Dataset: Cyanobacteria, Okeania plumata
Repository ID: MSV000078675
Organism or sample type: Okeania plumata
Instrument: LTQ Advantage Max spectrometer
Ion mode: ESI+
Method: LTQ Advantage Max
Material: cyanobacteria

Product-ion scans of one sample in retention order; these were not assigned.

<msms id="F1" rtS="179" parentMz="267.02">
<peak_mz>120.066 125.037 147.180 154.025 164.189 166.159 193.160 201.230 209.094 210.050 217.211 218.278 221.058 223.262 235.287 236.896 242.137 245.226 247.200 249.120 250.124 251.959 252.851 255.180 256.927 258.865 260.849 263.819</peak_mz>
<height>7 7 9 8 19 7 22 12 15 30 16 12 15 12 72 21 12 7 22 100 11 16 59 17 27 17 62 17</height>
</msms>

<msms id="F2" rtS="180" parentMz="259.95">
<peak_mz>112.106 112.955 129.026 130.169 131.086 146.968 157.971 171.186 172.193 186.858 189.149 199.959 202.042 212.199 213.959 218.901 220.069 228.103 236.261 237.820 239.140 241.222 242.101 243.160 244.234 246.256 251.025 254.828</peak_mz>
<height>100 9 11 7 9 33 4 10 8 4 6 42 4 9 4 9 18 10 7 10 5 20 42 26 8 11 6 9</height>
</msms>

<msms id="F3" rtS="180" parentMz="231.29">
<peak_mz>72.016 85.947 117.892 118.931 132.064 136.930 146.985 154.913 161.103 161.948 163.048 168.888 174.897 183.100 185.104 189.205 192.102 195.151 199.086 202.916 203.806 207.818 210.965 213.011 213.861 217.271 218.241 225.748</peak_mz>
<height>71 99 6 6 17 50 8 17 11 7 14 7 44 9 21 14 6 8 100 93 11 41 11 99 6 6 6 6</height>
</msms>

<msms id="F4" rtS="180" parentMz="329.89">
<peak_mz>153.040 197.160 199.205 211.081 212.808 229.179 230.154 243.229 256.853 267.742 269.872 281.930 283.093 285.207 286.180 298.167 301.238 301.940 303.056 311.221 312.283 313.096 314.292 315.114 317.829 321.029 324.071 327.006</peak_mz>
<height>30 38 37 39 26 19 20 31 25 22 38 20 34 24 22 45 28 57 54 89 100 16 22 18 52 74 24 31</height>
</msms>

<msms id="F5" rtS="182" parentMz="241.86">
<peak_mz>117.035 146.102 162.979 174.933 182.073 183.050 185.110 191.835 196.089 199.982 211.256 213.189 217.818 220.117 223.105 224.046 225.064 229.829 230.826 235.820 237.839 239.137</peak_mz>
<height>5 5 7 6 8 6 6 6 10 7 7 4 10 5 8 7 9 44 4 7 100 72</height>
</msms>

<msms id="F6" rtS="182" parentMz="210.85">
<peak_mz>68.916 69.961 71.063 81.065 82.876 85.983 95.023 108.959 123.055 127.087 137.018 140.853 154.901 161.945 165.180 169.117 181.071 182.150 183.221 189.949 192.953 198.900 204.771</peak_mz>
<height>2 7 2 7 2 12 15 12 6 3 2 6 20 3 13 6 3 9 35 3 26 100 3</height>
</msms>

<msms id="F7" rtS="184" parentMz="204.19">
<peak_mz>85.045 86.090 87.042 88.875 89.896 105.094 106.986 115.974 116.987 121.866 133.131 142.955 145.078 149.025 153.134 160.064 166.181 167.837 172.126 176.091 181.123 186.121 187.138 189.236 195.028 201.807</peak_mz>
<height>5 18 14 5 10 9 6 7 6 4 8 4 32 7 6 7 5 5 6 100 11 40 4 18 50 16</height>
</msms>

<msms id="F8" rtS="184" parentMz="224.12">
<peak_mz>72.086 81.876 84.935 97.049 105.076 127.940 134.102 164.105 164.805 166.105 167.999 172.820 176.212 178.092 178.945 191.969 196.088 201.060 206.054 210.911 214.793 218.233 218.851 221.941</peak_mz>
<height>8 11 8 8 28 25 47 31 31 15 47 8 8 18 14 17 27 69 97 17 39 75 100 19</height>
</msms>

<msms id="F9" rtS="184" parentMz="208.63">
<peak_mz>80.931 82.030 102.960 104.870 108.967 121.137 131.122 134.168 137.863 139.059 148.012 148.993 150.162 151.940 161.991 163.070 165.091 166.097 179.131 181.232 185.016 185.842 191.112 192.121 193.805 196.952 198.923 201.771</peak_mz>
<height>4 3 7 22 3 3 8 13 8 8 17 19 3 3 4 17 5 4 3 34 16 5 29 100 3 15 13 6</height>
</msms>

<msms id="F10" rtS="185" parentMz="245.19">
<peak_mz>86.031 105.013 109.000 131.990 172.892 182.842 187.101 197.169 199.251 200.818 202.888 212.945 215.159 216.879 221.762 222.802 226.926 227.809 230.067 230.870 232.890 234.252 234.938</peak_mz>
<height>100 4 2 8 2 3 3 5 20 3 3 12 3 21 22 2 15 4 13 5 4 3 8</height>
</msms>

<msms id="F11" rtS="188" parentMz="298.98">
<peak_mz>137.033 197.067 205.123 239.149 240.276 241.067 241.887 243.083 251.129 256.877 263.099 267.024 268.086 268.807 270.332 271.054 275.836 277.317 281.032 281.710 283.119 284.289 285.170 286.737 290.357 291.123 295.082 295.920</peak_mz>
<height>70 9 9 11 23 21 17 24 9 9 21 36 20 18 20 10 12 20 100 12 15 33 47 30 48 21 33 12</height>
</msms>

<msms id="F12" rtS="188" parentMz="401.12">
<peak_mz>286.939 303.827 304.677 377.130 377.794 381.865 382.969 388.875 390.059 390.755 392.000 392.900 393.921</peak_mz>
<height>4 4 25 13 100 3 18 4 9 11 3 2 2</height>
</msms>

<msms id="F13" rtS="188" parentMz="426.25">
<peak_mz>315.038 340.752 345.007 345.688 346.879 347.877 356.230 360.102 361.335 369.892 378.004 378.706 379.902 381.446 386.867 388.740 393.181 394.047 395.134 397.870 402.342 403.066 404.150 405.123 408.212 412.051 415.477 417.207</peak_mz>
<height>22 30 54 56 23 29 38 24 25 22 25 26 40 28 28 40 27 100 31 27 33 72 32 55 91 33 19 53</height>
</msms>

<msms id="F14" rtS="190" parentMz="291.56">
<peak_mz>105.023 137.062 185.088 199.176 215.881 231.264 241.277 242.013 243.282 245.086 255.064 259.102 260.166 261.297 262.738 268.121 268.940 269.941 272.257 273.255 274.315 278.920 279.748 282.117 283.036 286.041 287.341 289.732</peak_mz>
<height>25 17 23 19 14 19 24 16 14 21 25 90 34 14 60 12 22 32 13 100 44 15 26 22 20 14 12 17</height>
</msms>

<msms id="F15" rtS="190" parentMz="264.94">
<peak_mz>116.022 116.903 118.048 120.097 121.084 137.090 152.052 166.140 174.221 184.189 189.104 191.154 205.107 208.266 209.066 213.269 218.827 228.178 235.229 239.092 241.129 241.859 246.956 248.204 252.037 252.823 255.862 260.870</peak_mz>
<height>48 14 35 40 32 13 16 60 12 10 43 19 21 16 10 13 74 39 35 16 26 22 100 23 12 16 67 10</height>
</msms>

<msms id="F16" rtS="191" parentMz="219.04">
<peak_mz>86.032 101.891 119.881 124.895 132.015 146.907 148.065 158.979 160.179 163.121 173.152 176.175 176.907 195.786 201.016 201.991 203.084 205.057 206.936 212.773</peak_mz>
<height>2 9 14 100 3 4 5 6 2 2 13 2 9 48 20 4 9 2 6 7</height>
</msms>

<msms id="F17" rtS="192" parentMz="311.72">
<peak_mz>135.978 166.118 177.130 198.875 235.787 247.159 252.172 253.161 254.022 254.942 264.966 266.104 268.108 272.200 279.219 280.257 281.234 282.325 283.238 283.926 287.795 288.955 293.235 294.333 295.311 296.270 297.131 301.860</peak_mz>
<height>5 3 4 4 4 5 4 3 4 4 11 6 4 4 9 11 7 8 10 4 100 69 29 25 12 6 8 8</height>
</msms>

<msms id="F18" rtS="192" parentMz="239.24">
<peak_mz>83.987 142.958 160.944 167.146 172.955 174.035 179.071 180.074 183.013 184.234 190.178 191.894 196.765 201.037 203.094 205.938 209.886 211.253 215.791 220.928 229.147 229.906 230.948 232.999</peak_mz>
<height>100 11 3 4 5 8 5 3 4 6 3 7 10 2 7 2 7 57 43 94 13 17 4 11</height>
</msms>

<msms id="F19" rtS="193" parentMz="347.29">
<peak_mz>216.104 230.114 244.099 245.226 255.181 257.259 269.115 270.180 279.209 288.168 289.126 301.165 314.104 315.123 317.130 318.263 329.007 330.188 332.066 333.060 338.390</peak_mz>
<height>3 3 17 7 3 6 5 11 8 100 12 4 22 6 23 3 7 2 9 2 4</height>
</msms>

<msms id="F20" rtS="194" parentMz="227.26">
<peak_mz>79.066 80.929 83.087 95.095 97.045 107.086 109.068 111.149 121.103 124.957 126.994 135.078 138.932 149.047 167.006 169.187 181.085 184.798 191.156 194.904 199.029 200.144 202.789 203.868 209.161 212.957 216.776 217.983</peak_mz>
<height>11 20 6 24 9 8 19 7 24 8 7 48 7 11 9 6 14 7 91 7 14 14 10 13 100 8 21 17</height>
</msms>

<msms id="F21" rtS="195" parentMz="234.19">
<peak_mz>84.073 105.045 114.012 116.884 122.117 131.064 133.083 135.926 141.950 144.993 155.880 160.171 164.052 174.094 178.000 187.864 198.060 206.185 207.238 209.962 210.936 212.160 218.099 224.065 225.032 228.285 228.982 230.230</peak_mz>
<height>15 100 10 12 10 38 8 11 13 10 8 8 31 16 18 10 34 20 18 16 95 23 31 43 40 57 27 20</height>
</msms>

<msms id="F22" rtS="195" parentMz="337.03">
<peak_mz>224.124 247.188 264.168 270.957 276.040 276.966 279.942 287.846 291.144 292.876 294.927 300.051 305.273 306.933 309.022 313.237 313.903 315.159 315.952 317.849 318.881 321.230 324.133 324.865 328.280 330.930 333.186 334.018</peak_mz>
<height>13 15 32 74 30 30 18 22 16 16 27 14 22 21 33 46 100 29 34 29 47 12 33 58 54 29 24 20</height>
</msms>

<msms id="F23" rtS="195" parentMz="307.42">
<peak_mz>225.964 226.769 243.199 247.017 248.100 258.321 261.042 264.298 268.857 271.073 275.124 275.899 277.804 279.036 280.148 282.798 283.694 284.852 286.000 288.683 289.316 291.341 292.299 293.147 294.945 297.887 298.916 305.686</peak_mz>
<height>16 24 14 15 15 15 16 16 19 19 56 17 20 30 34 20 100 53 14 18 38 18 24 22 38 73 15 18</height>
</msms>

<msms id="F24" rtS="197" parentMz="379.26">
<peak_mz>217.193 319.142 330.185 331.389 334.757 347.139 348.127 350.765 352.824 361.118 364.827 367.024 370.683 371.988 373.311 374.217 374.997</peak_mz>
<height>7 2 2 2 2 100 7 3 3 19 6 3 2 3 15 3 2</height>
</msms>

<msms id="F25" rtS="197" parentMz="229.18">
<peak_mz>70.002 86.021 104.877 115.968 134.970 143.129 144.931 150.997 152.138 152.878 169.043 172.863 183.235 186.794 194.797 197.194 200.881 206.030 211.182 212.153 212.794 214.244 214.952 217.981 219.013 219.958</peak_mz>
<height>9 7 6 100 97 5 3 10 11 43 2 4 6 4 2 2 7 9 18 6 5 3 4 3 5 5</height>
</msms>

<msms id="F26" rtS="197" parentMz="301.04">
<peak_mz>158.059 175.136 187.114 207.020 221.958 239.083 241.852 243.154 243.911 245.072 250.800 255.179 257.029 264.820 269.158 271.880 272.863 277.293 278.948 283.024 285.137 286.216 287.132 288.999 289.990 291.976 295.679 298.205</peak_mz>
<height>12 13 16 14 13 12 14 88 35 15 14 16 18 23 42 27 18 43 26 100 29 24 32 43 20 81 37 34</height>
</msms>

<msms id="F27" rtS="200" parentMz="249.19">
<peak_mz>94.969 109.041 119.091 120.982 133.150 134.972 139.051 149.088 153.157 161.131 164.950 173.974 175.003 177.172 179.168 182.892 189.135 191.967 193.222 200.781 203.158 231.012 232.090 233.297 235.204 235.860 240.098 243.177</peak_mz>
<height>11 9 23 19 11 6 7 10 33 12 20 8 17 13 12 26 100 46 32 7 79 72 8 9 12 9 91 12</height>
</msms>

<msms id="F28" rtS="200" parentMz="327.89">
<peak_mz>169.046 197.053 211.056 213.132 215.220 229.114 233.087 239.065 269.310 270.240 271.148 286.224 286.945 288.752 291.944 295.139 297.179 298.361 299.796 304.795 306.106 310.342 311.343 312.367 313.321 314.112 317.955 319.021</peak_mz>
<height>14 44 44 13 68 100 16 20 9 16 14 16 17 9 10 17 12 21 27 27 12 38 15 12 17 13 33 49</height>
</msms>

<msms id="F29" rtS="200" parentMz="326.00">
<peak_mz>195.086 211.045 230.081 238.282 239.037 260.072 266.299 267.806 276.773 281.339 282.238 294.194 296.367 297.182 297.899 301.756 302.780 304.269 306.738 308.339 309.681 311.225 312.255 314.072 316.338 317.054 317.849 319.898</peak_mz>
<height>14 12 10 12 14 37 26 17 33 14 12 18 22 21 12 39 100 32 18 31 11 23 11 13 45 46 15 29</height>
</msms>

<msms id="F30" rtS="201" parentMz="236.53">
<peak_mz>86.944 100.077 102.976 105.004 109.054 120.011 129.053 131.034 140.885 143.973 145.156 148.108 151.101 152.201 158.937 160.180 166.074 177.912 178.876 188.185 195.119 202.066 207.040 218.152 227.203 231.204 231.812 232.796</peak_mz>
<height>6 18 10 10 7 9 7 8 9 42 9 6 12 10 8 6 6 9 7 9 9 6 7 100 7 8 6 10</height>
</msms>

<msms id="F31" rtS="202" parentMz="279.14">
<peak_mz>86.093 116.030 120.062 149.049 165.998 185.075 204.233 204.850 217.871 221.221 222.096 228.103 229.042 229.959 233.196 234.791 238.235 239.182 247.012 250.976 252.243 255.951 257.168 260.936 261.953 268.198 269.762 270.938</peak_mz>
<height>8 3 32 23 23 3 18 100 3 22 5 4 6 9 13 5 3 6 14 11 3 7 4 24 7 4 18 11</height>
</msms>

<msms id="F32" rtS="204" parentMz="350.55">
<peak_mz>203.186 245.174 253.174 259.176 260.962 272.780 277.289 282.021 284.013 291.079 301.674 306.682 318.165 319.150 320.214 321.098 323.346 326.012 326.804 327.925 328.657 332.065 332.831 334.829 340.115 340.720 342.312 345.279</peak_mz>
<height>13 9 8 11 100 9 12 7 18 19 11 12 25 9 20 29 7 15 20 32 12 49 36 15 11 30 16 16</height>
</msms>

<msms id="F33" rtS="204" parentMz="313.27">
<peak_mz>91.068 137.060 149.041 156.144 194.006 199.122 204.177 204.796 217.074 218.901 223.063 224.266 225.280 239.234 254.150 255.264 259.134 281.290 288.249 289.142 289.942 290.746 295.246 298.103 299.146 303.676 307.293 308.203</peak_mz>
<height>3 23 17 3 2 2 6 37 3 4 2 4 8 4 100 21 3 7 2 4 13 2 13 19 5 4 4 2</height>
</msms>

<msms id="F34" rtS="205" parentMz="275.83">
<peak_mz>116.058 134.159 158.191 177.902 203.037 215.211 216.168 219.229 221.157 225.031 230.108 236.869 244.116 247.291 248.048 256.769 258.271 259.707 261.233 266.272 267.201 267.982 269.753 271.106 272.823 273.860</peak_mz>
<height>21 20 31 20 35 25 19 27 19 100 37 51 34 56 34 79 46 58 57 82 58 23 74 31 87 43</height>
</msms>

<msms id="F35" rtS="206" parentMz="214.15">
<peak_mz>140.131 140.949 142.062 157.836 168.079 195.978</peak_mz>
<height>5 22 8 100 23 3</height>
</msms>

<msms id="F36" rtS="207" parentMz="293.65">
<peak_mz>86.022 125.064 173.158 180.001 193.222 204.855 218.951 225.791 233.845 235.058 235.837 245.017 245.775 246.999 251.872 260.932 264.192 265.089 265.761 270.982 271.897 275.122 276.197 278.763 283.335 284.208 285.295 290.093</peak_mz>
<height>12 10 14 54 10 19 28 18 12 27 83 31 15 25 12 70 12 12 18 38 12 100 40 42 16 63 38 24</height>
</msms>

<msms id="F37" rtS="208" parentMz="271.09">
<peak_mz>132.132 174.839 177.083 185.090 195.216 199.161 211.142 211.933 212.802 215.018 225.062 226.062 231.222 232.883 233.827 235.188 239.041 243.138 247.817 248.875 253.107 254.144 255.021 256.152 256.931 263.297 266.332 268.105</peak_mz>
<height>5 10 7 7 6 11 13 18 11 10 27 6 8 6 8 9 100 19 15 32 43 12 19 11 13 7 22 6</height>
</msms>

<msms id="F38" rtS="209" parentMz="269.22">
<peak_mz>95.069 109.073 122.087 123.044 125.069 134.968 149.196 154.946 190.934 192.990 200.214 205.099 208.891 210.095 210.971 219.186 223.227 225.086 233.275 237.228 238.151 239.764 241.244 249.150 251.117 251.925 255.203 258.810</peak_mz>
<height>9 8 9 19 9 9 25 15 19 48 15 33 15 22 34 10 40 11 20 30 9 18 37 10 100 17 10 12</height>
</msms>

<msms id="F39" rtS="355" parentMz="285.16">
<peak_mz>125.034 164.975 173.222 205.229 208.767 223.054 235.133 237.106 238.869 243.108 253.129 266.960 270.717 274.161 282.882</peak_mz>
<height>3 2 3 9 2 62 17 15 5 6 23 67 100 2 3</height>
</msms>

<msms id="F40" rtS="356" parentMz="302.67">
<peak_mz>115.995 132.059 142.980 159.015 171.063 177.201 180.899 189.034 204.041 209.109 213.177 232.199 239.005 241.868 243.909 249.075 256.039 263.963 266.892 271.270 279.748 281.102 283.981 284.974 286.071 287.178 294.263</peak_mz>
<height>5 27 7 6 100 4 3 31 2 22 3 5 7 10 2 3 12 11 12 12 4 3 27 27 3 8 3</height>
</msms>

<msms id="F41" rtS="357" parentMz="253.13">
<peak_mz>99.125 104.931 107.027 120.015 120.977 124.981 126.961 131.172 141.026 143.047 153.001 156.977 160.991 164.924 179.210 183.224 193.017 195.072 197.121 206.943 217.218 220.260 221.145 223.257 225.264 235.151 235.960 247.748</peak_mz>
<height>4 3 5 3 6 19 6 4 6 5 4 3 7 6 5 13 25 10 19 24 21 9 9 6 25 100 3 10</height>
</msms>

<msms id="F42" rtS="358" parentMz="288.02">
<peak_mz>96.091 97.080 110.945 113.966 128.939 158.066 161.094 169.973 171.153 174.084 174.880 175.888 177.117 178.083 189.945 199.142 205.919 217.133 221.908 225.198 238.138 242.881 246.173 255.197 256.287 268.015 270.118 283.720</peak_mz>
<height>8 7 10 29 23 25 8 16 18 99 44 34 52 11 8 17 17 7 14 11 12 9 19 100 55 8 36 8</height>
</msms>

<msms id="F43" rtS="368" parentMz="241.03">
<peak_mz>109.067 146.821 157.184 185.105 197.123 203.164 213.104 219.128 223.160 227.057 231.856</peak_mz>
<height>15 10 11 17 9 19 31 12 100 10 49</height>
</msms>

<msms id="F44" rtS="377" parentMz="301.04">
<peak_mz>110.863 117.088 137.024 142.151 144.113 164.945 170.052 200.079 201.240 213.228 224.200 239.273 250.900 255.205 257.148 258.200 259.237 265.094 269.141 272.269 273.125 276.746 279.135 282.863 284.306 288.887 292.144 298.697</peak_mz>
<height>23 18 7 9 8 11 22 8 14 12 19 58 33 70 4 4 9 16 57 4 10 9 8 100 5 4 45 6</height>
</msms>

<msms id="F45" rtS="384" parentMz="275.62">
<peak_mz>128.841 131.159 140.035 145.016 154.963 157.193 161.031 164.889 172.022 186.203 191.022 199.069 200.950 213.232 219.988 230.832 232.145 234.060 237.043 244.244 247.235 255.060 257.200 258.097 259.096 265.942 269.155 269.996</peak_mz>
<height>10 22 8 11 7 8 12 7 8 7 25 7 33 8 8 33 20 22 9 26 36 9 100 92 18 20 37 18</height>
</msms>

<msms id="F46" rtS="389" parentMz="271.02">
<peak_mz>88.997 102.139 126.844 130.079 137.020 147.040 157.133 162.896 164.849 173.085 175.094 194.820 197.178 211.190 212.939 227.100 229.071 238.984 243.187 244.288 250.281 253.277 253.986 262.131</peak_mz>
<height>3 2 2 2 2 6 12 3 2 7 4 5 3 7 3 8 10 100 2 5 24 53 4 3</height>
</msms>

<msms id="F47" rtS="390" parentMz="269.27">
<peak_mz>79.094 93.032 94.996 96.947 108.886 121.049 126.843 135.125 139.102 141.125 149.154 155.063 159.073 162.905 165.033 177.017 199.217 205.233 209.135 215.025 223.210 230.200 233.224 237.084 247.749 249.003 250.938 252.017</peak_mz>
<height>3 3 5 5 4 6 3 9 4 4 8 9 7 3 6 8 7 58 12 15 20 3 19 48 3 3 100 7</height>
</msms>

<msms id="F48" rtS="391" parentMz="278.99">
<peak_mz>85.997 120.040 132.143 148.945 166.076 204.235 204.889 219.106 223.189 233.200 246.991 251.283 261.130 262.074</peak_mz>
<height>6 61 3 29 16 17 100 3 3 5 3 4 11 2</height>
</msms>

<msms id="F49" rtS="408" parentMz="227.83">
<peak_mz>66.996 81.050 83.051 92.987 95.074 97.038 108.146 109.039 111.003 113.015 121.047 135.055 136.102 139.167 142.069 149.188 154.104 162.927 172.187 183.107 186.130 187.020 191.137 192.226 199.089 199.983 204.877 215.933</peak_mz>
<height>5 12 14 8 44 17 5 27 7 6 20 59 4 4 9 23 4 6 9 9 10 7 100 17 4 7 11 10</height>
</msms>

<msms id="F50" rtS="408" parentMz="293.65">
<peak_mz>86.078 123.141 126.038 174.919 179.958 180.944 206.246 208.235 212.151 217.106 218.938 223.198 232.992 234.026 236.817 249.158 251.031 256.944 261.215 262.271 264.989 269.995 270.783 275.070 276.192 280.186 283.991 287.861</peak_mz>
<height>27 7 7 7 91 7 6 6 17 7 8 11 9 8 7 7 14 15 16 8 14 17 52 100 25 17 23 13</height>
</msms>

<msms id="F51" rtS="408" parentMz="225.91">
<peak_mz>74.089 85.080 85.981 95.052 96.063 108.115 109.099 142.137 147.880 151.975 153.936 167.189 168.903 170.033 181.989 184.071 184.969 194.141 197.991 202.921 207.247 208.085 215.903 216.811</peak_mz>
<height>5 7 10 4 5 4 11 4 4 13 12 9 16 19 8 45 4 10 5 99 11 100 3 44</height>
</msms>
